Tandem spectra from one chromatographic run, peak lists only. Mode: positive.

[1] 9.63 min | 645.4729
intense (above 50% of base peak):
518.517; 559.531
moderate (10-50%):
333.283; 517.506; 519.508; 520.509; 535.527; 550.515; 558.550; 560.533; 561.540; 599.568; 600.578; 627.609; 628.617
faint (below 10%):
211.106; 227.005; 247.192; 304.228; 313.346; 463.451; 515.487; 536.522; 547.527; 569.551; 629.605; 642.578; 643.606

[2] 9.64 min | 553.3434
intense (above 50% of base peak):
497.397
moderate (10-50%):
441.322; 498.402
faint (below 10%):
158.999; 161.011; 227.006; 235.191; 289.719; 295.025; 385.244; 442.321; 443.328; 478.958; 480.978; 482.979; 486.995; 489.480; 497.484; 497.566; 499.405; 500.400; 500.467; 515.409; 538.436; 548.768; 550.565; 551.308; 551.508

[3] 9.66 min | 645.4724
intense (above 50% of base peak):
559.665; 599.711
moderate (10-50%):
227.057; 333.359; 335.414; 407.469; 519.614; 557.674; 558.685; 560.667; 600.717; 627.759; 628.761
faint (below 10%):
248.246; 287.296; 303.297; 363.103; 389.416; 426.461; 478.587; 520.617; 529.631; 547.651; 550.641; 561.669; 576.701; 591.726; 629.768

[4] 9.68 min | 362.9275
intense (above 50% of base peak):
159.038; 227.059
faint (below 10%):
49.029; 108.849; 136.115; 160.043; 161.044; 195.154; 224.785; 228.061; 229.063; 244.826; 252.999; 261.236; 278.323; 293.356; 295.101; 323.126; 335.350; 360.411; 361.312; 361.378; 361.406

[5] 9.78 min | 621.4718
intense (above 50% of base peak):
621.471
faint (below 10%):
211.057; 223.142; 291.191; 315.035; 322.133; 335.254; 352.891; 394.271; 407.276; 408.279; 420.885; 426.263; 477.352; 478.358; 479.387; 488.785; 491.335; 492.340; 493.334; 510.356; 547.392; 581.478; 603.449; 604.450; 618.482; 619.089; 619.441

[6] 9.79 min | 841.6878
intense (above 50% of base peak):
226.952
moderate (10-50%):
158.964; 362.927; 430.912; 437.201; 498.897; 566.883; 584.443; 585.454; 586.440; 634.877; 635.889; 702.861; 839.584; 839.676
faint (below 10%):
216.924; 227.954; 363.926; 399.307; 431.917; 432.929; 472.909; 537.076; 569.042; 583.438; 585.501; 703.869; 704.872

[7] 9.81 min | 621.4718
intense (above 50% of base peak):
621.472
faint (below 10%):
138.027; 158.963; 211.060; 223.130; 226.952; 298.321; 312.315; 352.893; 362.927; 407.274; 409.260; 420.894; 427.254; 477.354; 478.367; 491.335; 492.334; 507.366; 508.381; 519.365; 520.375; 547.394; 583.509; 603.456; 604.458; 618.424; 619.431

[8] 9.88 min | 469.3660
intense (above 50% of base peak):
466.532; 469.363
moderate (10-50%):
467.536
faint (below 10%):
175.951; 200.953; 226.953; 263.239; 270.329; 288.032; 303.141; 341.207; 345.263; 353.080; 371.306; 376.019; 399.178; 403.788; 420.156; 427.305; 427.367; 431.331; 438.265; 455.043; 466.818; 467.098; 467.291; 467.374; 467.779

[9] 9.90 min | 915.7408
intense (above 50% of base peak):
469.364
moderate (10-50%):
470.366; 885.514
faint (below 10%):
158.967; 226.950; 242.922; 362.922; 404.929; 411.370; 460.221; 469.162; 471.368; 520.241; 532.706; 558.854; 579.231; 593.283; 634.268; 739.112; 770.867; 773.434; 780.891; 795.289; 803.477; 846.236; 848.670; 866.745; 913.613

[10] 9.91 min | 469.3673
intense (above 50% of base peak):
469.364
moderate (10-50%):
466.533; 467.538
faint (below 10%):
135.051; 146.160; 152.983; 172.115; 173.117; 200.949; 226.954; 242.289; 265.960; 268.965; 275.038; 279.090; 301.017; 364.674; 397.303; 402.222; 425.296; 437.486; 454.152; 455.982; 466.033; 466.329; 466.819; 467.292; 467.796

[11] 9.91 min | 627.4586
intense (above 50% of base peak):
627.459
moderate (10-50%):
216.919; 235.131; 624.637; 625.644
faint (below 10%):
149.018; 218.917; 224.001; 226.947; 234.161; 240.230; 311.292; 315.193; 315.243; 316.178; 340.352; 352.904; 420.878; 457.360; 505.379; 576.934; 585.455; 625.312; 625.451

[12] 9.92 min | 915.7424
intense (above 50% of base peak):
469.362
moderate (10-50%):
226.950; 294.940; 470.367; 494.563; 520.252; 647.478; 885.530; 912.611
faint (below 10%):
230.923; 235.097; 242.926; 276.168; 339.298; 348.982; 362.920; 438.519; 460.221; 522.625; 547.274; 548.336; 551.515; 573.159; 575.386; 606.275; 757.739; 814.737; 899.326

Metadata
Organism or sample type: Cyanobacteria
MS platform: maXis
Study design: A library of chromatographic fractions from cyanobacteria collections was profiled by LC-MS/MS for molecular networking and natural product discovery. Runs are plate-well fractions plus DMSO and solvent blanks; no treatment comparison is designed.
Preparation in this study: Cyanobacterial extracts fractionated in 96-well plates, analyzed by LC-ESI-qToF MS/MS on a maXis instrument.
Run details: method: LC-ESI-qToF MS/MS, maXis
Dataset: Cyanobacteria
Repository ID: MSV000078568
